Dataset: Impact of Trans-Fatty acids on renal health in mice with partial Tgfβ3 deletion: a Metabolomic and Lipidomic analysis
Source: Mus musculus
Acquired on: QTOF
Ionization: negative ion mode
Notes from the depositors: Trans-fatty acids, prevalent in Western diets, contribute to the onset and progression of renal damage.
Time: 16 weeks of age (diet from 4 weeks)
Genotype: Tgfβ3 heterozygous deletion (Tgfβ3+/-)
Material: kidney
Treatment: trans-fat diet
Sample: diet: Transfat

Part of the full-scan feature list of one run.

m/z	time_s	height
806.977	1938	1.0e3
398.886	1939	2.2e3
678.794	1939	1.6e3
746.781	1939	1.3e3
734.824	1941	1.5e3
612.806	1941	1.3e3
188.933	1942	2.6e3
610.809	1942	1.7e3
88.945	1942	1.0e3
165.041	1942	1.0e3
676.794	1943	1.7e3
344.861	1943	1.1e3
744.781	1944	1.1e3
194.924	1945	3.0e3
682.790	1945	9.9e2
478.828	1946	1.4e3
404.849	1946	1.2e3
410.840	1946	1.2e3
748.779	1946	1.1e3
474.835	1947	2.7e3
542.821	1947	1.9e3
362.943	1947	1.5e3
546.817	1947	1.2e3
132.935	1947	1.0e3
814.769	1947	9.6e2
233.939	1947	9.4e2
544.819	1948	1.9e3
668.838	1948	1.2e3
342.854	1949	2.6e3
106.926	1949	1.7e3
393.894	1949	1.2e3
408.843	1950	1.5e3
680.794	1950	1.3e3
458.863	1950	1.3e3
143.949	1950	1.1e3
339.861	1950	9.7e2
532.865	1951	1.1e3
662.821	1951	9.6e2
326.877	1952	1.4e3
206.874	1952	1.0e3
480.822	1952	9.6e2
86.953	1953	2.5e3
812.766	1953	1.1e3
214.913	1953	1.1e3
324.883	1955	2.8e3
510.981	1955	1.5e3
274.993	1955	1.0e3
610.974	1956	1.4e3
483.857	1956	1.2e3
339.864	1956	1.1e3
536.806	1956	9.8e2
306.909	1957	2.2e3
540.821	1957	2.1e3
272.866	1957	1.7e3
404.849	1957	1.7e3
460.984	1957	1.5e3
620.770	1957	1.2e3
173.962	1957	1.1e3
622.766	1957	1.1e3
754.739	1957	9.8e2
472.833	1958	3.4e3
349.903	1958	3.2e3
188.940	1958	3.0e3
191.932	1958	2.6e3
404.846	1958	2.1e3
560.978	1958	1.7e3
512.872	1958	1.6e3
471.837	1958	1.1e3
374.987	1958	1.1e3
892.944	1958	1.0e3
203.973	1959	2.3e3
481.856	1959	1.6e3
154.991	1959	1.6e3
608.807	1959	1.6e3
56.964	1959	1.2e3
363.882	1959	1.0e3
618.772	1959	9.7e2
806.969	1959	9.5e2
333.077	1960	2.9e3
126.936	1960	2.2e3
137.024	1960	2.0e3
149.023	1960	1.5e3
220.984	1960	1.3e3
380.921	1960	1.2e3
224.996	1960	1.1e3
191.000	1960	1.1e3
670.778	1960	1.1e3
404.978	1960	1.1e3
56.943	1960	9.9e2
410.988	1960	9.7e2
170.988	1961	1.7e3
304.983	1961	1.6e3
411.108	1961	1.5e3
174.998	1961	1.3e3
109.029	1961	1.2e3
576.973	1961	1.1e3
412.982	1961	1.1e3
128.932	1961	1.1e3
147.045	1961	1.1e3
524.976	1961	1.1e3
480.817	1961	1.1e3
324.990	1961	1.0e3
270.979	1961	1.0e3
526.975	1961	9.6e2
285.940	1961	9.6e2
335.862	1962	2.4e3
144.958	1962	2.4e3
129.937	1962	2.2e3
135.045	1962	1.8e3
254.986	1962	1.7e3
466.823	1962	1.5e3
626.970	1962	1.4e3
354.980	1962	1.2e3
424.984	1962	1.2e3
950.945	1962	1.0e3
672.780	1962	9.9e2
474.980	1962	9.7e2
390.005	1963	3.6e3
319.890	1963	3.5e3
253.918	1963	3.1e3
163.926	1963	2.3e3
440.886	1963	2.2e3
165.938	1963	2.2e3
456.861	1963	2.1e3
276.895	1963	2.0e3
290.933	1963	1.9e3
434.872	1963	1.7e3
450.845	1963	1.6e3
403.984	1963	1.5e3
70.999	1963	1.5e3
586.818	1963	1.4e3
508.874	1963	1.4e3
278.907	1963	1.4e3
272.960	1963	1.3e3
318.893	1963	1.3e3
267.934	1963	1.3e3
534.805	1963	1.3e3
310.859	1963	1.3e3
602.794	1963	1.3e3
358.986	1963	1.2e3
275.903	1963	1.2e3
303.913	1963	1.1e3
540.053	1963	1.0e3
509.030	1963	1.0e3
310.930	1964	3.7e3
151.040	1964	3.6e3
388.874	1964	2.6e3
372.900	1964	2.4e3
86.977	1964	1.9e3
524.849	1964	1.6e3
178.951	1964	1.5e3
166.924	1964	1.4e3
294.884	1964	1.4e3
437.815	1964	1.4e3
308.907	1964	1.3e3
199.899	1964	1.3e3
212.048	1964	1.3e3
241.050	1964	1.2e3
468.829	1964	1.2e3
466.831	1964	1.1e3
728.807	1964	1.1e3
576.860	1964	1.0e3
104.996	1964	1.0e3
644.847	1964	1.0e3
227.071	1965	2.5e3
348.095	1965	2.1e3
524.041	1965	2.0e3
393.114	1965	1.9e3
514.013	1965	1.5e3
605.159	1965	1.2e3
268.984	1965	1.0e3
485.139	1966	3.7e3
466.036	1966	3.4e3
144.992	1966	2.4e3
220.981	1966	1.7e3
469.986	1966	1.7e3
165.979	1966	1.7e3
480.015	1966	1.6e3
68.996	1966	1.6e3
294.986	1966	1.5e3
366.906	1966	1.2e3
425.063	1966	1.2e3
173.871	1967	3.0e3
456.006	1967	2.7e3
162.983	1967	2.4e3
458.002	1967	2.0e3
129.880	1967	2.0e3
143.942	1967	1.4e3
338.985	1967	1.4e3
305.865	1967	1.3e3
254.930	1967	1.1e3
131.996	1967	1.0e3
293.986	1967	9.5e2
217.861	1968	3.6e3
206.973	1968	3.5e3
309.963	1968	2.4e3
406.855	1968	2.1e3
162.839	1968	2.1e3
149.005	1968	1.6e3
130.888	1968	1.5e3
